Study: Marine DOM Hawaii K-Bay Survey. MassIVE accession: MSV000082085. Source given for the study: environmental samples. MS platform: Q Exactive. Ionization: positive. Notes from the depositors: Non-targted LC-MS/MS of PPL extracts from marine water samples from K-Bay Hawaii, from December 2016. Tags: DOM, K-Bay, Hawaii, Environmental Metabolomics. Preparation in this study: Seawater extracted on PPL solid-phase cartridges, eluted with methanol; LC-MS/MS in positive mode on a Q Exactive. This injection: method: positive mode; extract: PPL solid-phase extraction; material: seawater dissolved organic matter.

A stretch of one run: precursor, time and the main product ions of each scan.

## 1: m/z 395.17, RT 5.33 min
395.1697 100
379.1824 47
379.1338 53
378.1552 35
377.1610 44
361.1655 56
361.1281 58
359.1493 40
343.1542 32
333.1321 39
331.1546 45
315.1586 47
315.1227 36
313.1431 41
287.1277 32
271.1327 43
243.1374 31
227.1069 32

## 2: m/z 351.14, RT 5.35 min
351.1429 100
335.1488 32
334.1677 21
334.1307 18
333.1336 28
317.1385 20
315.1223 16
305.1382 25
289.1432 21
287.1284 25
273.1123 18
271.1326 17
269.1170 16
245.1167 18
241.1226 18
227.1067 17
173.0957 16
157.1017 17

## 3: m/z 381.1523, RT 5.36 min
381.1521 100
365.1597 58
364.1376 29
363.1445 48
347.1489 72
345.1331 40
329.1378 27
319.1534 42
317.1384 38
301.1429 46
299.1274 29
275.1276 28
271.1324 32
257.1167 30
229.1228 31
215.1066 31
211.1117 28
171.1169 29

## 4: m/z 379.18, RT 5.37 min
379.1754 100
363.1424 48
362.1629 50
361.1673 49
361.1248 43
348.1443 34
345.1336 37
343.1539 28
317.1385 35
315.1586 42
315.1220 35
301.1436 32
287.1281 34
255.1388 34
241.1225 31
227.1074 30
171.1168 39
119.0855 30

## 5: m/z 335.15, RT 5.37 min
335.1481 100
319.1546 16
318.1366 22
317.1389 35
299.1284 15
290.1414 18
289.1432 24
271.1331 23
243.1375 18
229.1216 24
215.1062 19
211.1125 19
201.0910 16
187.1124 16
173.0957 18
171.1174 14
164.0706 16
135.0805 14

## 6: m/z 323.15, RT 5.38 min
323.1484 100
307.1537 29
306.1352 36
305.1379 48
292.1179 26
277.1433 29
261.1486 51
259.1328 41
245.1158 28
217.1224 33
203.1065 27
187.1122 26
171.1170 27
159.1167 28
157.1014 27
139.0756 41
123.0803 32
115.0753 32

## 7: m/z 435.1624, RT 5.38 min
435.1627 100
419.1707 9
418.1525 11
417.1481 13
404.1339 9
401.1599 11
389.1603 9
383.1464 9
373.1643 10
371.1484 9
357.1332 9
327.1590 9
227.1065 9
199.1116 9
159.0807 8
109.0646 9
107.0854 9
105.0699 8

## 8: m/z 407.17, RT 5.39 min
407.1695 100
391.1843 18
391.1307 17
390.1552 22
389.1601 22
376.1387 18
373.1673 18
371.1486 18
343.1542 25
329.1386 16
311.1268 15
301.1432 15
283.1324 20
227.1064 17
215.1068 14
201.0900 15
159.0804 15
119.0851 17

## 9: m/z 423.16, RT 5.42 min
423.1638 100
407.1742 25
406.1452 18
405.1532 32
389.1617 42
387.1418 21
371.1487 22
361.1653 29
360.1491 17
359.1497 24
345.1333 19
343.1539 25
313.1430 23
299.1276 18
255.1384 18
253.1237 18
239.1441 22
109.0652 17

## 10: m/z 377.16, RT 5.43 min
377.1591 100
361.1668 15
360.1886 12
360.1436 17
359.1491 29
341.1396 11
331.1542 20
317.1411 11
315.1593 11
313.1432 21
285.1480 12
271.1329 13
253.1230 15
243.1385 11
171.1169 12
109.0649 14
107.0856 11
83.0495 13

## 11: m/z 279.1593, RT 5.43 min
279.1595 21
262.1485 17
261.1484 62
219.1134 10
201.1278 11
190.0871 9
173.0958 12
157.0862 25
155.0705 17
140.0790 9
139.0755 93
123.0806 100
109.0649 14
107.0492 10
105.0700 23
101.0599 12
95.0857 26
81.0700 12

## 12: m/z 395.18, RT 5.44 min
379.1809 72
379.1349 95
378.1575 78
377.1617 91
361.1662 94
361.1277 99
359.1501 79
343.1544 59
333.1328 70
331.1544 100
315.1589 63
315.1223 62
313.1431 64
299.1273 63
289.1431 56
285.1479 57
271.1331 75
257.1172 60

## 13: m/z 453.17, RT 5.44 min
453.1725 100
447.3471 46
437.1902 35
435.1682 32
419.1770 66
419.1301 36
401.1586 51
377.1628 36
373.1649 63
359.1504 35
355.1541 44
329.1381 35
313.1424 36
287.1276 31
253.1228 32
227.1075 31
215.1070 30
95.0493 31

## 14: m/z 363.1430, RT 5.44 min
363.1424 100
347.1516 18
346.1703 20
346.1317 16
345.1688 19
345.1352 24
327.1591 15
317.1699 15
317.1400 18
299.1641 18
299.1277 21
271.1330 15
257.1156 14
215.1068 16
211.1129 14
159.1171 14
157.1013 14
119.0856 14

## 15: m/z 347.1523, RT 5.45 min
347.1489 100
330.1730 17
330.1354 20
329.1388 24
301.1435 27
283.1336 20
255.1375 16
213.1282 15
199.1118 14
187.1120 14
185.1326 15
183.1169 13
173.0964 14
157.1011 13
147.0807 14
109.0648 14
105.0701 15
81.0702 15

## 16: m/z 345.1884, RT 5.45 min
345.1894 100
328.1562 1
327.1596 2
311.1490 1
299.1644 1
205.0857 1
199.1309 1
186.1188 3
185.1151 26
179.1067 1
171.0995 1
161.0966 1
151.0757 1
135.0802 1
123.0806 1
114.0663 1
109.0651 1
107.0856 1

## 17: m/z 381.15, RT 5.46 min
381.1506 100
365.1605 57
364.1394 35
363.1426 45
347.1492 82
329.1380 36
319.1537 41
317.1393 34
301.1432 49
299.1276 32
271.1328 30
259.1323 30
257.1162 32
229.1224 41
215.1074 32
212.1760 54
173.0965 31
136.0758 32

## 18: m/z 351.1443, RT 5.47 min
351.1428 100
335.1488 32
334.1671 24
333.1703 24
333.1329 31
317.1382 28
305.1381 26
289.1437 27
287.1278 35
273.1122 21
245.1170 19
243.1380 18
241.1229 17
227.1064 20
199.1115 19
173.0963 22
157.1015 26
145.1014 19

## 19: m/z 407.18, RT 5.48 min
391.1843 49
391.1304 45
390.2033 47
390.1528 53
389.1616 86
375.1453 53
373.1700 46
373.1236 49
361.1654 50
345.1301 48
343.1549 51
329.1381 54
327.1592 47
297.1487 53
255.1386 57
241.1224 45
216.1750 100
157.1011 45

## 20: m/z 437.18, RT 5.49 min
421.1873 67
421.1475 62
420.1697 72
419.1749 84
403.1852 94
403.1297 100
385.1660 63
359.1468 66
357.1721 80
357.1325 66
313.1431 76
295.1324 63
241.1225 62
227.1072 61
199.1122 60
173.0966 71
157.1018 63
109.0649 63

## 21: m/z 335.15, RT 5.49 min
335.1481 100
318.1366 26
317.1387 31
303.1318 25
299.1273 17
290.1434 17
289.1430 25
273.1484 16
271.1327 37
243.1387 21
229.1221 22
215.1065 17
196.0970 20
187.1125 16
173.0959 18
164.0708 38
157.1013 20
107.0856 17

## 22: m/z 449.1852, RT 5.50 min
449.1864 100
447.3459 19
433.1483 15
432.1652 20
431.1691 27
413.1592 15
339.1592 14
307.1324 15
265.1218 15
163.0754 14
145.1008 20
135.0803 17
133.1013 16
121.1011 14
119.0852 14
109.0649 14
86.0966 15
83.0493 14

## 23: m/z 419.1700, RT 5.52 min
419.1692 100
402.1559 10
401.1610 17
383.1472 12
373.1644 11
355.1550 15
327.1595 10
309.1478 9
295.1323 9
227.1069 9
216.1748 12
177.0908 11
173.0959 9
161.0961 10
139.0753 9
109.0648 14
105.0699 10
95.0856 9

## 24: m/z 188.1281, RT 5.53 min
188.1283 100
175.1163 6
174.1127 59
170.1178 28
161.0965 8
156.1024 26
153.0912 8
143.0860 6
135.0805 7
125.0964 15
119.0339 11
115.0948 6
114.0914 70
113.0598 9
107.0857 7
101.0234 7
97.1014 10
88.1122 43

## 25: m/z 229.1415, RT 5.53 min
229.1414 100
183.1163 1
167.1058 1
153.0910 2
153.0732 1
144.0809 2
139.1124 2
137.0961 2
123.0805 1
121.1012 2
119.0856 1
109.1013 2
109.0648 2
107.0854 2
87.0441 2
83.0491 1
81.0702 2
75.0443 2

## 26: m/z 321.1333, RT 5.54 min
321.1322 100
304.1562 29
303.1592 39
303.1229 30
275.1651 19
275.1276 21
257.1528 20
257.1166 23
229.1223 17
215.1068 28
201.1271 17
187.1123 19
173.0956 24
171.1172 19
164.0705 34
159.1172 18
157.1014 21
145.1013 27

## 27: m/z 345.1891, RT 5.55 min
345.1891 100
328.1599 1
327.1607 2
327.1218 1
311.1486 1
311.1121 1
281.1536 1
273.1671 1
233.1176 1
199.1309 1
186.1185 3
185.1149 29
161.0966 1
145.1009 1
119.0856 1
109.0648 1
95.0494 1
83.0493 1

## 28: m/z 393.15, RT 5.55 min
393.1527 100
377.1609 25
375.1414 27
361.1306 18
359.1496 30
357.1335 16
331.1538 22
329.1383 24
313.1423 22
287.1278 17
283.1323 17
269.1171 16
255.1379 21
241.1225 18
227.1060 17
224.1267 16
117.0545 33
89.0598 22

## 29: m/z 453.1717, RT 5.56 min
453.1744 100
447.3454 29
437.1890 35
419.1744 54
401.1601 47
391.1768 34
373.1679 40
371.1492 27
359.1501 27
357.1336 29
355.1536 29
313.1431 32
297.1120 27
253.1221 25
227.1060 28
215.1067 24
135.0805 24
119.0856 26

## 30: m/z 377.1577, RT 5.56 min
377.1589 100
360.1459 14
359.1499 27
341.1394 15
332.1517 15
331.1535 19
313.1431 26
299.1286 10
285.1481 16
271.1324 16
267.1375 12
243.1373 12
239.1436 10
225.1279 11
173.0963 11
171.1170 11
145.1012 11
107.0858 10

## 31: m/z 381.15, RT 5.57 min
381.1523 100
365.1594 64
363.1398 32
347.1488 73
345.1323 29
329.1375 34
319.1539 42
317.1384 39
301.1426 50
299.1273 29
271.1320 29
257.1190 29
229.1225 30
215.1073 31
213.1277 28
187.1118 25
173.0964 25
136.0758 42

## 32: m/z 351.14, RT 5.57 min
351.1426 100
335.1487 46
334.1676 23
333.1709 25
333.1331 41
317.1384 38
315.1223 22
305.1380 32
289.1437 29
287.1637 24
287.1279 34
259.1329 29
245.1159 25
243.1385 25
229.1228 22
201.1277 23
199.1115 23
187.1115 23

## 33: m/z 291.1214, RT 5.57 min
291.1194 100
274.1432 6
274.1084 6
273.1483 7
273.1127 6
260.0901 6
246.1132 6
245.1164 6
217.1211 5
185.1330 6
173.0954 6
171.1164 6
161.0956 6
157.1014 7
145.1007 6
119.0852 6
101.0600 11
87.0443 9

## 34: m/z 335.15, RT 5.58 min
335.1476 100
318.1350 25
317.1396 31
303.1338 15
290.1423 15
289.1431 24
275.1290 15
271.1331 23
271.1056 16
243.1377 16
229.1209 20
215.1068 19
187.1119 15
183.1165 16
171.1168 16
161.0959 15
159.1171 17
145.1013 17

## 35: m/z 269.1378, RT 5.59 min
269.1371 100
252.1901 5
252.1313 12
251.1275 48
233.1171 8
224.1366 6
223.1328 27
207.1377 5
205.1225 14
167.0704 24
151.0391 6
149.0597 8
139.0752 7
127.0755 13
121.0652 4
97.0651 6
89.0599 10
83.0493 5

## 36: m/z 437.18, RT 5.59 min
421.1870 80
421.1469 68
420.1676 100
419.1710 71
403.1824 97
385.1679 82
375.1811 69
373.1647 76
361.1264 68
357.1706 97
327.1583 69
313.1426 84
299.1272 69
225.1277 69
211.1120 71
201.0906 70
173.0959 71
107.0855 80

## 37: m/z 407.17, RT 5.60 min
407.1693 100
391.1810 19
391.1313 16
390.1535 17
389.1583 25
373.1687 20
373.1239 20
361.1669 17
345.1703 17
343.1549 30
329.1382 15
327.1590 19
325.1436 16
301.1432 16
297.1471 16
283.1325 26
255.1390 21
93.0701 16

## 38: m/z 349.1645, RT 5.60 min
349.1655 100
333.1335 22
332.1516 48
331.1548 49
318.1349 23
313.1424 23
303.1588 30
303.1220 21
285.1485 37
243.1376 32
229.1230 23
225.1276 23
215.1072 24
211.1124 29
173.0964 23
171.1164 27
157.1017 26
107.0857 22

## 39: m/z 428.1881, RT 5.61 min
428.1817 50
411.1688 67
393.1530 100
379.1403 42
375.1416 62
365.1603 78
361.1265 47
351.1427 46
347.1489 88
333.1333 56
329.1389 47
315.1218 49
305.1370 40
301.1422 40
269.1169 41
241.1223 40
227.1080 47
109.0648 43

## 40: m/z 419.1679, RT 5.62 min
419.1734 100
402.1537 12
401.1595 14
383.1502 9
373.1667 11
355.1537 11
327.1599 8
313.1435 11
267.1379 8
185.0964 8
175.0752 8
161.0964 10
159.0807 8
145.1009 8
123.0804 8
109.0649 8
107.0855 10
105.0700 8

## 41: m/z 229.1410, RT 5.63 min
229.1413 100
165.0547 1
137.0597 1
123.0805 1
109.0649 1

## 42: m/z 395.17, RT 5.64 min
395.1688 100
379.1797 53
379.1321 35
377.1595 46
361.1653 62
361.1282 50
359.1487 38
343.1545 41
333.1643 35
333.1359 38
331.1548 37
315.1586 47
313.1429 31
297.1480 28
271.1327 41
241.1233 30
229.1228 42
215.1072 31

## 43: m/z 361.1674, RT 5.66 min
347.1491 61
346.1691 65
345.1703 100
345.1360 80
329.1377 55
327.1592 65
317.1385 75
301.1427 65
299.1633 66
299.1281 69
271.1331 58
257.1171 58
225.1286 64
215.1068 66
173.0961 56
171.1168 57
164.0705 64
107.0856 54

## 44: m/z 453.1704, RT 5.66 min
453.1706 100
447.3450 24
437.1894 35
435.1699 22
419.1766 42
419.1300 23
401.1581 21
391.1787 30
373.1660 35
357.1337 21
355.1541 21
327.1589 22
313.1445 23
295.1325 21
269.1172 20
241.1228 22
227.1071 21
95.0492 26

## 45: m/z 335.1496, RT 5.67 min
335.1478 100
319.1544 16
318.1368 24
317.1386 32
303.1338 27
299.1270 15
289.1435 26
285.1245 15
271.1335 21
243.1384 23
229.1215 20
215.1058 17
201.1275 15
159.1171 16
157.1012 17
145.1017 16
119.0857 16
81.0702 17

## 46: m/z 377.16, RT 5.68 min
377.1590 100
361.1661 11
360.1463 14
359.1504 19
343.1540 12
341.1383 11
331.1543 14
313.1441 14
285.1486 11
271.1336 11
267.1380 14
253.1232 12
239.1440 10
225.1282 14
211.1129 9
121.0649 10
119.0854 11
95.0492 11

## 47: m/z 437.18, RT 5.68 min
437.1850 100
421.1476 16
420.1653 24
419.1736 18
403.1837 29
403.1372 21
401.1596 15
385.1667 22
375.1391 22
373.1659 21
357.1697 24
327.1588 17
313.1433 19
311.1640 15
267.1375 16
123.0804 15
119.0856 16
117.0547 17

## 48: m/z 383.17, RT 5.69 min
383.1710 52
367.1768 62
367.1362 64
349.1652 100
349.1279 96
331.1543 72
321.1327 55
319.1537 53
303.1586 78
303.1223 54
301.1429 45
287.1270 45
285.1479 47
259.1326 47
215.1070 49
173.0963 44
117.0548 47
101.0597 64

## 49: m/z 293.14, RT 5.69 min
293.1363 100
276.1242 31
275.1282 35
262.1074 22
248.1288 29
247.1331 25
234.1114 20
233.1158 22
229.1223 30
215.1069 22
205.1227 34
201.1275 20
187.1112 32
159.1168 20
145.1012 23
119.0857 21
109.0648 23
105.0699 21

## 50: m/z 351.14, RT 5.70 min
351.1423 100
335.1484 43
334.1679 23
333.1697 19
333.1332 27
317.1385 32
305.1377 22
289.1428 35
287.1637 20
287.1276 23
271.1329 20
245.1171 21
243.1381 21
217.1221 18
171.1167 22
159.1168 18
157.1014 24
145.1011 22

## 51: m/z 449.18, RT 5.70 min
449.1835 100
447.3495 13
433.1894 12
432.1645 17
431.1706 17
415.1775 11
387.1814 11
339.1594 12
281.1533 12
265.1221 11
171.1166 11
161.0963 12
145.1010 14
135.0807 11
123.0805 11
109.0650 14
86.0966 15
81.0702 12

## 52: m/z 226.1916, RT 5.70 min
226.1917 100
209.1653 7
209.1177 1
184.1697 2
181.1225 2
167.1069 1
167.0706 1
166.1592 3
163.0755 1
149.0964 1
121.1010 1
107.0856 2
100.1121 18
95.0856 2
93.0700 1
83.0857 1
83.0493 2
81.0701 1

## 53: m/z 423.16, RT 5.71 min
423.1602 100
407.1746 28
405.1493 23
389.1600 35
387.1399 18
371.1485 15
361.1650 22
343.1536 27
315.1584 18
313.1441 14
299.1268 15
283.1319 15
271.1327 14
241.1233 14
189.0908 14
135.0805 15
119.0854 15
107.0859 14

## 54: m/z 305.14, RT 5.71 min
305.1375 100
288.1580 17
288.1326 16
287.1638 27
287.1277 22
273.1240 17
261.1252 27
260.1301 13
259.1681 13
259.1335 20
241.1223 16
217.1222 16
213.1275 13
199.1111 17
185.0961 13
157.1014 18
145.1009 14
93.0698 12

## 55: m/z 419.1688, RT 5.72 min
419.1729 100
403.1758 7
402.1583 8
401.1574 14
385.1663 8
355.1543 11
313.1443 7
169.1011 7
145.1015 7
135.0804 8
123.0804 8
121.0650 8
119.0858 7
114.0917 7
109.0650 10
107.0858 8
105.0703 8
83.0494 8

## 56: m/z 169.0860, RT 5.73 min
169.0862 20
142.0943 2
141.0910 24
125.1074 5
124.1122 5
123.0804 3
110.0681 9
109.1013 7
109.0649 100
107.0855 3
99.0806 3
95.0855 4
95.0493 3
93.0700 4
85.0650 6
82.0735 5
81.0701 65
79.0545 11

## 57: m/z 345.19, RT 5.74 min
345.1892 100
328.1576 2
327.1588 2
311.1495 2
299.1644 2
213.1466 3
186.1182 4
185.1148 36
161.0965 1
147.0807 1
145.1017 1
130.0865 1
123.0805 1
119.0856 1
109.0649 2
107.0855 1
83.0494 1
81.0700 1

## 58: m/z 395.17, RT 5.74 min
395.1712 100
379.1794 46
379.1324 37
377.1595 53
361.1649 66
359.1467 40
343.1536 37
333.1641 34
333.1373 33
331.1539 48
315.1586 56
315.1215 31
285.1476 32
271.1326 43
255.1381 32
243.1385 31
173.0959 32
157.1012 32

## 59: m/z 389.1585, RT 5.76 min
389.1615 100
372.1832 9
372.1461 8
371.1491 16
355.1390 8
349.1263 8
343.1541 10
325.1429 10
297.1475 10
229.1411 12
189.0907 9
159.0804 8
149.0962 8
145.1010 8
109.0649 8
107.0856 11
100.1122 21
83.0494 8

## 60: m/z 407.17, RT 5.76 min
407.1680 100
391.1819 18
391.1315 16
390.1537 17
389.1582 30
373.1699 17
371.1461 14
361.1669 15
345.1668 16
345.1382 16
343.1546 19
329.1372 14
327.1588 18
311.1273 14
283.1324 15
255.1395 15
241.1233 15
109.0650 16

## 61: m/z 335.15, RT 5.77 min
335.1482 100
317.1742 16
317.1382 31
303.1323 26
299.1278 14
289.1435 23
273.1463 14
271.1327 23
257.1263 22
243.1377 18
229.1219 21
215.1074 15
187.1121 16
185.1322 14
173.0958 13
159.1168 16
157.1012 14
119.0857 14

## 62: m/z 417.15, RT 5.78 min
417.1521 41
399.1814 3
399.1430 3
377.1592 4
323.1473 3
232.0642 13
231.0606 100
207.1013 3
203.1064 3
189.0908 3
173.0957 3
163.0752 4
161.0960 3
147.0804 3
109.0647 4
107.0855 3
95.0491 3
83.0493 4

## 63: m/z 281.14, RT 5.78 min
281.1359 100
263.1263 21
235.1322 13
221.1154 10
217.1230 13
203.1063 14
189.0909 10
177.0909 11
175.1124 13
165.0911 9
161.0966 10
149.0962 10
133.1014 11
123.0804 11
119.0856 11
109.0649 11
105.0699 11
81.0703 11

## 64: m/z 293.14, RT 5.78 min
293.1372 100
275.1644 17
275.1281 32
248.1283 31
247.1327 28
234.1136 16
233.1174 16
229.1224 19
215.1072 22
205.1225 15
187.1114 31
173.0961 20
161.0965 16
159.1170 22
145.1011 16
119.0858 15
109.0650 17
107.0857 17

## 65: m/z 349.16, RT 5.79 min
349.1644 100
333.1334 17
332.1520 24
331.1542 49
313.1430 24
303.1588 25
285.1484 23
271.1330 22
257.1535 19
243.1383 24
229.1217 19
197.1331 23
187.1120 20
183.1168 20
171.1167 22
159.1173 21
157.1015 23
107.0856 17

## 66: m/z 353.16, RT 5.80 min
353.1566 100
337.1642 77
336.1476 36
335.1483 44
319.1540 93
317.1382 44
307.1531 37
301.1431 36
291.1587 44
289.1435 56
275.1273 41
273.1483 43
229.1224 49
215.1070 44
173.0963 36
163.1333 57
157.1014 38
119.0856 39

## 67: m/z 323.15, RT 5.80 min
323.1475 100
307.1536 32
306.1368 23
305.1388 49
289.1425 28
277.1436 30
259.1324 33
245.1172 29
217.1228 36
203.1069 25
199.1117 28
187.1120 24
171.1172 27
161.0966 23
145.1012 25
133.1016 24
126.0915 32
119.0855 26

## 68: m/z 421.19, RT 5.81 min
421.1856 100
405.1506 31
403.1823 30
387.1884 21
387.1366 19
385.1646 18
359.1482 24
357.1705 23
341.1374 17
339.1601 17
325.1428 18
311.1279 20
297.1483 19
283.1320 18
241.1229 20
173.0961 18
119.0856 18
107.0855 17

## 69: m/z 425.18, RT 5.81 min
425.1803 100
409.1402 44
391.1810 89
391.1301 58
389.1578 34
373.1682 51
363.1811 34
363.1414 49
347.1486 34
345.1703 66
345.1331 46
327.1589 44
303.1585 36
301.1429 36
229.1225 43
185.0967 35
173.0966 37
109.0648 36

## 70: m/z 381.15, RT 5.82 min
381.1520 100
365.1593 57
363.1426 32
347.1490 65
345.1339 27
335.1492 25
329.1377 29
319.1539 49
317.1383 35
301.1431 49
257.1533 32
257.1178 25
255.1383 27
229.1219 25
215.1073 29
187.1117 24
171.1169 27
157.1011 28

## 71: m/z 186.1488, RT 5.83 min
186.1489 100
154.1227 34
138.0995 11
137.0961 92
136.1122 10
134.0964 14
120.0889 7
119.0856 52
112.1121 7
110.1046 9
109.1013 80
109.0650 4
100.0758 5
96.0890 7
95.0856 77
93.0700 24
91.0543 25
81.0701 7

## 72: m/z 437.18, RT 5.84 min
437.1859 100
421.1950 28
420.1671 31
419.1710 31
403.1805 46
403.1364 24
385.1656 22
375.1827 32
359.1490 21
357.1707 23
313.1419 26
299.1270 22
297.1484 23
295.1322 26
269.1532 21
267.1382 26
183.1167 22
173.0969 25

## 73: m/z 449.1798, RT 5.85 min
449.1836 100
447.3456 12
433.1881 11
432.1635 14
431.1665 16
415.1741 9
385.1662 11
369.1681 9
353.1388 12
283.1332 9
173.0964 11
157.1012 11
121.0648 9
109.0649 11
105.0700 10
95.0491 10
89.0598 14
83.0494 11

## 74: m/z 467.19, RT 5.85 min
467.1917 100
451.1579 29
449.1827 27
447.3474 31
433.1973 36
433.1455 36
415.1748 26
405.1483 35
387.1856 35
369.1699 34
343.1540 27
313.1436 28
201.0914 27
173.0960 28
163.0756 27
137.0594 26
125.0598 31
109.0650 34
